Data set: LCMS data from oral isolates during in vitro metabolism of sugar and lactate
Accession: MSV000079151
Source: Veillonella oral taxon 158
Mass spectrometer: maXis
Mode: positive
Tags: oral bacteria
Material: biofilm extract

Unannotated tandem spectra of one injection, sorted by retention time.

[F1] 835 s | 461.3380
- pk 461.3386 100
- pk 459.3235 29
- pk 226.9517 23
- pk 418.9901 15
- pk 242.2908 15
- pk 200.9686 13
- pk 203.0619 13
- pk 321.1902 13
- pk 424.1987 12
- pk 280.1444 12
- pk 147.0650 12
- pk 132.9850 12
- pk 279.1327 12
- pk 129.9876 11
- pk 375.8769 11
- pk 418.2875 10
- pk 459.4200 10
- pk 159.9712 10
- pk 311.1262 10
- pk 326.8898 9
- pk 458.4703 9
- pk 419.2919 8

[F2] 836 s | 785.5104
- pk 785.5124 100
- pk 184.0710 32
- pk 226.9459 31
- pk 718.4904 26
- pk 756.2253 20
- pk 402.9364 19
- pk 228.1993 18
- pk 649.4084 18
- pk 416.2966 17
- pk 200.9480 17
- pk 124.0863 17
- pk 332.2518 16
- pk 150.1286 16
- pk 362.3349 16
- pk 158.9610 16
- pk 446.8834 15
- pk 309.9902 15
- pk 778.5753 14
- pk 359.2200 14
- pk 362.9488 14
- pk 122.0925 14
- pk 494.3339 14

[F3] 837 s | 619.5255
- pk 540.0046 100
- pk 617.5178 91
- pk 173.0778 74
- pk 477.9948 73
- pk 619.5271 65
- pk 349.9717 46
- pk 558.0179 46
- pk 173.1295 42
- pk 540.0633 42
- pk 280.1747 41
- pk 226.9543 39
- pk 416.9418 39
- pk 151.1332 39
- pk 265.9684 39
- pk 401.2324 39
- pk 617.3354 39
- pk 313.1343 38
- pk 521.0081 38
- pk 346.7838 37
- pk 248.9765 37
- pk 174.0840 36
- pk 274.9261 36

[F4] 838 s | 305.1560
- pk 305.1573 100
- pk 277.1318 8
- pk 137.0565 7
- pk 303.1329 7

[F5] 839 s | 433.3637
- pk 433.3657 100
- pk 226.9518 46
- pk 228.9577 13
- pk 373.3469 9
- pk 141.1525 9
- pk 391.1157 9
- pk 252.8752 8
- pk 431.4485 8
- pk 320.8697 7
- pk 298.0297 7
- pk 236.9860 7
- pk 431.2979 7
- pk 243.1066 7
- pk 430.3785 7
- pk 294.9182 6
- pk 363.0894 6
- pk 366.8877 5
- pk 207.0206 5
- pk 417.3330 5
- pk 158.9647 5
- pk 374.3474 4

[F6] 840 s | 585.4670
- pk 585.4712 100
- pk 226.9463 22
- pk 332.8836 17
- pk 285.9373 15
- pk 150.1269 14
- pk 176.0670 14
- pk 521.0175 13
- pk 546.9676 13
- pk 430.9153 13
- pk 359.1750 13
- pk 583.3704 12
- pk 298.3218 10
- pk 340.1891 10
- pk 544.5345 10
- pk 333.2250 10
- pk 447.8982 10
- pk 452.3232 10
- pk 332.2085 10
- pk 380.9531 10
- pk 175.1518 10
- pk 537.5773 9
- pk 311.9312 9

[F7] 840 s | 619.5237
- pk 173.0787 100
- pk 617.4429 71
- pk 619.5302 50
- pk 558.0188 45
- pk 617.5062 44
- pk 216.9222 40
- pk 415.9663 33
- pk 256.9104 31
- pk 539.9990 30
- pk 191.0449 26
- pk 541.1094 26
- pk 413.9756 26
- pk 189.1680 24
- pk 288.0141 24
- pk 298.3149 23
- pk 269.9779 23
- pk 484.9497 23
- pk 205.0409 22
- pk 321.6937 22
- pk 331.9625 22
- pk 334.9347 22
- pk 111.1117 21

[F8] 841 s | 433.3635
- pk 433.3635 100
- pk 158.9672 16
- pk 226.9504 12
- pk 228.9576 9
- pk 413.3782 8
- pk 135.0092 8
- pk 298.0296 8
- pk 170.9628 5
- pk 431.0558 5
- pk 149.1336 5
- pk 388.8439 5
- pk 232.8983 4
- pk 431.2086 4
- pk 431.4319 4
- pk 120.9867 4
- pk 375.3529 4
- pk 265.9588 4
- pk 430.4568 4
- pk 431.3326 4
- pk 312.2932 3
- pk 365.1285 3
- pk 430.0522 3

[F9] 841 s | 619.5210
- pk 619.5285 100
- pk 173.0773 81
- pk 617.5093 78
- pk 477.9830 46
- pk 475.9946 40
- pk 540.0049 37
- pk 558.0164 33
- pk 247.9338 30
- pk 455.9900 25
- pk 135.0069 23
- pk 340.1926 22
- pk 617.4248 21
- pk 415.9787 21
- pk 249.9026 21
- pk 414.9537 20
- pk 573.4623 20
- pk 321.1438 20
- pk 158.9609 19
- pk 333.9628 19
- pk 174.0814 19
- pk 177.0268 19
- pk 381.2910 18

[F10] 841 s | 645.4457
- pk 359.2188 100
- pk 645.4496 69
- pk 361.2320 30
- pk 357.2051 29
- pk 642.4257 28
- pk 340.1889 27
- pk 166.1287 23
- pk 643.4207 22
- pk 255.9256 22
- pk 283.1675 21
- pk 360.2187 21
- pk 300.2325 21
- pk 239.9671 20
- pk 286.1796 20
- pk 135.0022 19
- pk 150.1269 19
- pk 282.1570 19
- pk 341.2028 19
- pk 376.2119 19
- pk 173.0850 18
- pk 107.0831 17
- pk 362.3122 17

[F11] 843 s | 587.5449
- pk 587.5473 100
- pk 585.4671 16
- pk 585.4741 13
- pk 135.0043 12
- pk 585.3962 10
- pk 150.1267 9
- pk 151.1159 9
- pk 329.2040 9
- pk 136.1129 9
- pk 191.1436 9
- pk 380.9719 8
- pk 448.9384 8
- pk 382.9556 8
- pk 566.0272 8
- pk 383.1542 8
- pk 286.9001 8
- pk 288.3109 8
- pk 217.1052 7
- pk 374.3429 7
- pk 299.2708 7
- pk 275.1899 7
- pk 286.2533 7

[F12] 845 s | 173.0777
- pk 173.0788 100
- pk 158.9785 13
- pk 135.1015 10
- pk 132.0836 9
- pk 160.0999 8
- pk 158.0939 8
- pk 159.0988 7
- pk 146.0796 7
- pk 120.0798 5
- pk 145.0734 4

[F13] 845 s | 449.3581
- pk 449.3589 100
- pk 226.9505 20
- pk 256.2533 16
- pk 228.2382 13
- pk 167.0353 13
- pk 290.0573 12
- pk 322.9760 12
- pk 184.8892 12
- pk 447.2407 11
- pk 150.1194 11
- pk 244.9530 10
- pk 107.9642 10
- pk 216.9264 10
- pk 200.2052 9
- pk 243.9381 9
- pk 238.1882 9
- pk 200.9489 8
- pk 340.9709 7
- pk 447.3586 7
- pk 227.9616 7
- pk 242.9263 7
- pk 337.8543 7

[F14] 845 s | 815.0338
- pk 150.1279 100
- pk 815.0358 37
- pk 472.3412 15
- pk 247.8333 11
- pk 341.1914 11
- pk 768.5117 11
- pk 629.5492 10
- pk 265.9617 10
- pk 218.1005 9
- pk 226.9411 9
- pk 173.0717 9
- pk 447.8849 9
- pk 374.2428 9
- pk 438.1874 9
- pk 452.3140 9
- pk 151.1274 8
- pk 813.2546 8
- pk 406.9329 8
- pk 433.3143 8
- pk 748.5132 8
- pk 813.5100 8
- pk 184.0742 8

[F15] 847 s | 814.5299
- pk 150.1267 100
- pk 814.5366 26
- pk 746.8901 17
- pk 134.9999 16
- pk 151.1317 14
- pk 226.9498 13
- pk 328.9336 12
- pk 218.9230 12
- pk 233.1777 11
- pk 676.5821 10
- pk 678.8977 9
- pk 741.1305 9
- pk 791.5176 9
- pk 130.1126 9
- pk 812.0242 9
- pk 217.1113 9
- pk 618.5129 8
- pk 674.6163 8
- pk 630.5439 8
- pk 216.9229 8
- pk 688.6072 8
- pk 750.0590 8

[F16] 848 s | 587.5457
- pk 587.5483 100
- pk 585.4673 9
- pk 584.6160 5
- pk 525.3876 5
- pk 461.9140 5
- pk 301.1161 4
- pk 268.1640 4
- pk 315.0011 4
- pk 318.2086 4
- pk 571.4578 4
- pk 259.1226 4
- pk 319.2283 4
- pk 388.3261 4
- pk 317.0239 4
- pk 470.8148 3
- pk 304.3017 3
- pk 301.1782 3
- pk 460.3583 3
- pk 109.1027 3
- pk 215.1423 3
- pk 305.2398 3
- pk 500.1344 3

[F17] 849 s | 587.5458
- pk 587.5466 100
- pk 585.4916 20
- pk 150.1250 12
- pk 266.1707 8
- pk 304.1865 6
- pk 271.1212 5
- pk 122.9425 5
- pk 227.9586 5
- pk 135.0019 5
- pk 324.2541 5
- pk 584.4420 5
- pk 519.4008 5
- pk 247.1709 4
- pk 302.1837 4
- pk 471.9030 4
- pk 294.9417 4
- pk 281.9328 4
- pk 282.2704 4
- pk 327.2247 4
- pk 454.8233 4
- pk 554.3972 4
- pk 243.9417 4

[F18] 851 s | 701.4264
- pk 701.4283 100
- pk 226.9510 15
- pk 158.9661 10
- pk 699.4590 10
- pk 697.5064 9
- pk 646.3679 8
- pk 190.9235 7
- pk 283.1703 7
- pk 417.2304 6
- pk 262.2260 6
- pk 206.0162 6
- pk 242.9230 6
- pk 496.3307 6
- pk 698.5903 6
- pk 655.4567 6
- pk 699.5314 6
- pk 278.1259 6
- pk 196.1674 5
- pk 298.8989 5
- pk 440.2141 5
- pk 256.9066 5
- pk 539.4891 5

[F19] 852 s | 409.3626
- pk 409.3625 100
- pk 135.0015 39
- pk 407.3507 35
- pk 283.2440 30
- pk 216.9188 24
- pk 105.0660 18
- pk 158.9633 16
- pk 371.1730 16
- pk 269.2269 16
- pk 282.3036 15
- pk 343.0243 13
- pk 237.1111 13
- pk 173.0794 13
- pk 339.2126 12
- pk 270.9801 12
- pk 174.1362 11
- pk 298.0634 9
- pk 135.1130 9
- pk 271.9999 9
- pk 344.2639 8
- pk 175.9530 8
- pk 310.2841 8

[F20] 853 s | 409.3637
- pk 409.3645 100
- pk 135.0028 12
- pk 283.2378 4
- pk 250.1980 3
- pk 206.8941 3
- pk 135.1153 3
- pk 159.1189 2
- pk 175.1462 2
- pk 285.2472 2
- pk 407.3521 2
- pk 270.9694 2
- pk 185.1273 2
- pk 341.1434 2
- pk 226.9440 2
- pk 107.9683 2
- pk 123.0927 2
- pk 271.8982 2
- pk 284.2313 2
- pk 301.1983 2
- pk 367.1538 2
- pk 379.2838 2
- pk 259.2470 2

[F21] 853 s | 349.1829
- pk 349.1852 100
- pk 309.2089 10
- pk 347.1635 10
- pk 150.1290 9
- pk 278.1359 9
- pk 347.2207 9
- pk 171.0666 8
- pk 322.1393 8

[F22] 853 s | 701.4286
- pk 701.4280 100
- pk 150.1272 32
- pk 226.9518 21
- pk 430.9159 20
- pk 135.0012 16
- pk 362.9272 15
- pk 158.9623 14
- pk 698.5961 11
- pk 628.5305 11
- pk 635.2844 11
- pk 270.9997 10
- pk 480.3447 10
- pk 669.4612 10
- pk 566.8831 9
- pk 184.0673 9
- pk 294.9364 9
- pk 310.1089 9
- pk 699.6555 9
- pk 107.9642 9
- pk 227.9555 9
- pk 311.2911 9
- pk 503.3833 9

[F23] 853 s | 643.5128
- pk 643.5125 100
- pk 359.2209 33
- pk 136.1156 24
- pk 641.4210 21
- pk 357.2052 18
- pk 641.5876 17
- pk 599.4734 16
- pk 641.5187 16
- pk 341.2132 14
- pk 311.1974 12
- pk 641.3264 12
- pk 167.9237 12
- pk 577.4573 12
- pk 507.8987 11
- pk 324.9038 11
- pk 340.1970 11
- pk 355.1931 11
- pk 604.2170 11
- pk 336.9329 10
- pk 325.2098 10
- pk 270.1453 10
- pk 285.1833 10

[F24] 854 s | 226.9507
- pk 158.9643 100
- pk 159.9636 79
- pk 112.0849 66
- pk 119.0830 66
- pk 167.1458 65
- pk 184.2046 62
- pk 210.1307 62
- pk 90.9804 60
- pk 97.1017 60
- pk 116.9749 57
- pk 129.1426 57
- pk 183.0831 57
- pk 124.0707 56
- pk 166.0669 55
- pk 111.1178 53
- pk 100.1155 51
- pk 114.9517 49
- pk 197.1080 47
- pk 212.1226 46
- pk 212.7840 46
- pk 118.9245 41
- pk 137.9665 34

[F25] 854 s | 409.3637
- pk 409.3646 100
- pk 135.0042 31
- pk 158.9634 15
- pk 270.9888 9
- pk 214.2700 9
- pk 283.2442 8
- pk 298.3453 8
- pk 272.9691 8
- pk 231.9089 7
- pk 243.2055 7
- pk 341.0149 7
- pk 129.9876 6
- pk 368.9905 6
- pk 136.1166 6
- pk 147.1157 6
- pk 395.2903 6
- pk 251.0456 6
- pk 226.2221 6
- pk 394.3609 5
- pk 300.9878 5

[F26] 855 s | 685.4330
- pk 685.4358 100
- pk 619.5275 40
- pk 683.4322 17
- pk 616.4912 13
- pk 620.5323 13
- pk 479.8651 13
- pk 504.7731 12
- pk 411.3407 12
- pk 296.9033 12
- pk 545.9478 12
- pk 134.0164 11
- pk 508.5630 11
- pk 375.1789 11
- pk 618.5171 10
- pk 464.9121 10
- pk 683.6086 10
- pk 151.1330 10
- pk 162.1002 10
- pk 678.3840 10
- pk 682.1108 10
- pk 319.2099 10
- pk 481.2656 10

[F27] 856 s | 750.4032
- pk 709.3802 100
- pk 711.3829 53
- pk 710.3839 46
- pk 712.3787 17
- pk 713.3819 6
- pk 748.5657 4
- pk 402.2051 4
- pk 694.3374 4
- pk 549.8468 4
- pk 709.2217 4
- pk 474.9427 4
- pk 631.4305 3
- pk 668.4730 3
- pk 695.3516 3
- pk 266.2798 3
- pk 129.9853 3
- pk 699.5135 3
- pk 747.5143 3
- pk 243.9509 3
- pk 401.1920 3
- pk 241.1521 3
- pk 333.0645 3

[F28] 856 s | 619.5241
- pk 540.0062 100
- pk 475.9884 63
- pk 619.5327 53
- pk 617.4352 43
- pk 477.9942 34
- pk 285.9502 33
- pk 455.9935 31
- pk 210.1128 29
- pk 371.0271 28
- pk 617.4911 28
- pk 617.5621 28
- pk 269.9991 27
- pk 165.9335 27
- pk 355.1948 27
- pk 181.0985 27
- pk 150.1193 26
- pk 481.8552 26
- pk 576.8598 26
- pk 415.9754 25
- pk 202.9938 25
- pk 353.9585 25
- pk 317.2112 24

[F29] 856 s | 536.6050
- pk 536.6031 100
- pk 265.9586 23
- pk 533.4828 20
- pk 226.9470 16
- pk 491.5319 15
- pk 518.4167 15
- pk 359.3025 15
- pk 225.0681 14
- pk 518.5533 14
- pk 287.1428 14
- pk 534.5551 14
- pk 282.2794 14
- pk 282.3171 13
- pk 520.3807 13
- pk 520.5033 13
- pk 242.8425 13
- pk 534.3775 13
- pk 498.9749 13
- pk 371.1651 12
- pk 264.2702 12
- pk 284.3304 12
- pk 215.1244 12

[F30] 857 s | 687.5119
- pk 619.5285 100
- pk 685.4323 50
- pk 685.5290 20
- pk 621.5284 17
- pk 620.5311 17
- pk 685.5498 16
- pk 147.1182 12
- pk 481.3969 12
- pk 619.6266 12
- pk 226.9501 11
- pk 270.9820 11
- pk 384.2186 11
- pk 413.9566 10
- pk 319.0039 10
- pk 510.3151 10
- pk 616.5157 9
- pk 233.1624 9
- pk 289.9117 9
- pk 613.5280 9
- pk 107.9622 9
- pk 358.9482 9
- pk 158.9634 9

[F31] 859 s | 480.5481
- pk 480.5480 100
- pk 419.3353 12
- pk 217.1171 8
- pk 270.3147 7
- pk 345.0920 7
- pk 403.3358 7
- pk 344.0503 6
- pk 478.4709 6
- pk 198.2302 6
- pk 255.2925 6
- pk 434.2555 6
- pk 478.3844 6
- pk 143.0907 6
- pk 270.9706 6
- pk 203.1812 6
- pk 226.9578 5
- pk 265.9586 5
- pk 478.5368 5
- pk 477.4817 5
- pk 413.2687 5
- pk 228.2263 5
- pk 216.9207 4

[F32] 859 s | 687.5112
- pk 619.5249 100
- pk 620.5359 45
- pk 685.4319 35
- pk 150.1258 29
- pk 621.5297 28
- pk 641.5123 16
- pk 685.5230 14
- pk 273.2029 13
- pk 151.1380 10
- pk 617.5380 10
- pk 406.3431 10
- pk 644.5283 10
- pk 668.1238 10
- pk 343.2312 9
- pk 137.0215 9
- pk 271.9773 9
- pk 346.9950 9
- pk 622.5293 9
- pk 624.0637 9
- pk 656.6045 9
- pk 270.9784 9
- pk 387.2872 9

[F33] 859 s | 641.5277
- pk 641.5364 100
- pk 359.2222 28
- pk 599.4718 19
- pk 243.0754 16
- pk 357.2040 15
- pk 597.4643 15
- pk 343.2173 14
- pk 606.4604 14
- pk 639.5170 14
- pk 173.0770 12
- pk 283.1741 11
- pk 300.2048 11
- pk 380.9543 11
- pk 403.3398 11
- pk 158.9685 11
- pk 237.0869 10
- pk 622.9108 10
- pk 580.3311 10
- pk 579.3199 10
- pk 600.9885 10
- pk 317.1973 9
- pk 291.1530 9

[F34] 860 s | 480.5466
- pk 480.5479 100
- pk 211.1498 8
- pk 461.3403 8
- pk 310.2774 8
- pk 342.8698 8
- pk 477.0575 8
- pk 256.2963 7
- pk 435.3674 7
- pk 242.2754 6
- pk 439.1133 6
- pk 478.5061 6
- pk 185.1301 6
- pk 413.9039 6
- pk 439.3589 5
- pk 170.9678 5
- pk 443.3224 5
- pk 478.3668 5
- pk 411.3247 4
- pk 314.9892 4

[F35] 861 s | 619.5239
- pk 619.5251 100
- pk 540.0045 54
- pk 134.9997 32
- pk 617.4686 30
- pk 455.9852 28
- pk 289.9522 28
- pk 616.5714 23
- pk 270.9753 22
- pk 616.5016 19
- pk 382.2237 18
- pk 616.7217 18
- pk 331.9540 17
- pk 294.9381 17
- pk 581.4962 16
- pk 205.9763 16
- pk 230.9342 16
- pk 617.5153 16
- pk 475.9830 15
- pk 337.1961 15
- pk 457.9772 14
- pk 252.2611 14
- pk 268.9299 14

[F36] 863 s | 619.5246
- pk 619.5245 100
- pk 540.0035 60
- pk 329.9616 38
- pk 355.9605 29
- pk 457.9809 29
- pk 322.2396 27
- pk 550.0571 26
- pk 158.9644 25
- pk 134.9982 25
- pk 458.9794 24
- pk 478.9502 24
- pk 300.2391 24
- pk 184.9676 23
- pk 556.9070 23
- pk 186.9679 23
- pk 267.9417 23
- pk 285.9638 23
- pk 576.9747 23
- pk 239.9638 22
- pk 150.1293 22
- pk 581.4894 22
- pk 212.9725 21

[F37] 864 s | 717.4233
- pk 717.4235 100
- pk 497.2794 62
- pk 498.2860 26
- pk 441.2134 19
- pk 167.9789 17
- pk 200.9447 15
- pk 226.9526 15
- pk 244.9751 14
- pk 95.0826 13
- pk 575.4991 13
- pk 185.9897 12
- pk 406.9534 12
- pk 193.1592 11
- pk 132.9887 11
- pk 142.9480 10
- pk 307.9822 9
- pk 443.2208 9
- pk 309.1219 9
- pk 692.1491 9
- pk 135.1248 9
- pk 151.1124 9
- pk 351.2492 8

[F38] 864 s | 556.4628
- pk 556.4661 100
- pk 553.6391 19
- pk 265.9588 15
- pk 159.1167 14
- pk 352.8939 13
- pk 554.4110 13
- pk 552.6279 12
- pk 216.9228 12
- pk 217.1055 11
- pk 242.1982 11
- pk 273.1786 11
- pk 184.9814 10
- pk 487.9080 10
- pk 300.3498 10
- pk 513.2375 9
- pk 135.0011 9
- pk 129.9923 9
- pk 270.9788 9
- pk 287.1635 9
- pk 420.8902 9
- pk 362.9271 8
- pk 356.0773 8

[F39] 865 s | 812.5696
- pk 150.1278 100
- pk 151.1323 17
- pk 744.4855 16
- pk 430.9235 13
- pk 135.1040 12
- pk 810.6354 9
- pk 184.0667 8
- pk 204.9693 8
- pk 438.1920 8
- pk 270.9777 7
- pk 757.5396 7
- pk 135.0025 7
- pk 542.9290 7
- pk 676.6236 7
- pk 136.1029 7
- pk 745.5040 7
- pk 217.1026 7
- pk 610.9732 7
- pk 464.3294 7
- pk 610.9312 6
- pk 740.8056 6
- pk 776.5720 6

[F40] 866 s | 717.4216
- pk 717.4258 100
- pk 497.2833 61
- pk 577.5206 28
- pk 226.9528 24
- pk 151.1087 23
- pk 575.4979 22
- pk 441.2176 22
- pk 715.4760 20
- pk 498.2798 20
- pk 407.1943 18
- pk 440.1732 17
- pk 333.2175 17
- pk 243.1407 16
- pk 543.4356 16
- pk 309.9833 16
- pk 579.5597 16
- pk 135.0035 16
- pk 167.9792 16
- pk 430.9178 15
- pk 658.6254 15
- pk 252.8845 15
- pk 293.2150 14

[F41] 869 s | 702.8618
- pk 226.9524 100
- pk 430.9152 96
- pk 325.2742 94
- pk 700.5265 81
- pk 158.9632 79
- pk 376.2625 67
- pk 150.1258 60
- pk 326.2780 56
- pk 563.5369 55
- pk 362.9249 52
- pk 700.5987 40
- pk 566.8855 35
- pk 135.1130 34
- pk 700.4147 31
- pk 498.9056 26
- pk 184.0737 26
- pk 567.8701 25
- pk 394.8825 24
- pk 429.2469 23
- pk 450.2907 23
- pk 671.3935 23
- pk 107.0870 23

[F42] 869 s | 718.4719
- pk 718.4769 100
- pk 577.5204 27
- pk 243.9386 26
- pk 675.4200 24
- pk 167.9801 24
- pk 429.2304 24
- pk 244.9746 22
- pk 150.1302 21
- pk 578.5337 21
- pk 185.9920 19
- pk 226.9544 19
- pk 579.5230 19
- pk 716.6420 17
- pk 300.8909 16
- pk 657.4605 16
- pk 336.9278 15
- pk 430.8524 15
- pk 184.0726 14
- pk 515.8809 14
- pk 405.2600 14
- pk 516.9086 13
- pk 289.2408 13

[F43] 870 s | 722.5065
- pk 722.5088 100
- pk 226.9514 39
- pk 164.0073 26
- pk 120.9697 20
- pk 718.4818 20
- pk 430.9252 19
- pk 578.5457 19
- pk 142.9505 16
- pk 720.4265 16
- pk 107.0871 16
- pk 581.5021 15
- pk 560.6376 15
- pk 129.9831 14
- pk 191.0721 14
- pk 151.1477 14
- pk 428.2184 14
- pk 515.8869 14
- pk 133.0997 13
- pk 140.1137 13
- pk 200.9545 13
- pk 256.9196 13
- pk 149.1358 13

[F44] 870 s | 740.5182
- pk 740.5219 100
- pk 164.0099 38
- pk 226.9502 32
- pk 163.1484 26
- pk 270.9798 25
- pk 136.1151 21
- pk 603.5300 20
- pk 265.9584 19
- pk 701.4506 17
- pk 738.5219 17
- pk 469.9297 16
- pk 158.9580 15
- pk 318.2897 15
- pk 578.5533 14
- pk 472.9065 14
- pk 197.0829 14
- pk 313.2290 13
- pk 471.2330 13
- pk 120.9887 13
- pk 128.9640 13
- pk 167.9780 13
- pk 288.1521 13

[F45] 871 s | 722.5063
- pk 722.5045 100
- pk 164.0097 18
- pk 120.9646 15
- pk 720.4662 11
- pk 718.4711 11
- pk 427.2226 10
- pk 226.9504 10
- pk 719.4745 10
- pk 679.4604 8
- pk 362.9246 8
- pk 675.4336 6
- pk 429.2325 6
- pk 105.0719 5
- pk 265.9723 5
- pk 107.0786 5
- pk 176.9900 5
- pk 432.9129 5
- pk 95.0850 5
- pk 152.1349 5
- pk 720.5764 5
- pk 135.1127 4
- pk 174.9588 4

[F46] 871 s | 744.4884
- pk 744.4844 100
- pk 226.0219 22
- pk 185.9887 19
- pk 167.9814 17
- pk 742.5261 15
- pk 150.1234 14
- pk 701.4460 14
- pk 469.9309 14
- pk 603.5304 13
- pk 135.0029 12
- pk 741.5305 11
- pk 226.9480 11
- pk 265.9557 11
- pk 741.5174 11
- pk 740.5388 10
- pk 282.2762 10
- pk 158.9645 9
- pk 230.0329 9
- pk 742.6203 8
- pk 433.2097 8
- pk 428.2240 8
- pk 120.9630 7

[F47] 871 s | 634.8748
- pk 226.9493 100
- pk 158.9646 74
- pk 495.4359 40
- pk 430.9134 36
- pk 362.9276 27
- pk 566.8840 19
- pk 434.6521 13
- pk 430.8556 13
- pk 363.9269 13
- pk 631.4348 13
- pk 364.9406 13
- pk 632.5984 13
- pk 150.1259 12
- pk 632.4582 12
- pk 347.2087 12
- pk 188.9236 11
- pk 499.9124 11
- pk 301.1872 11
- pk 216.9199 10
- pk 294.9407 10
- pk 631.4912 10
- pk 184.1640 10
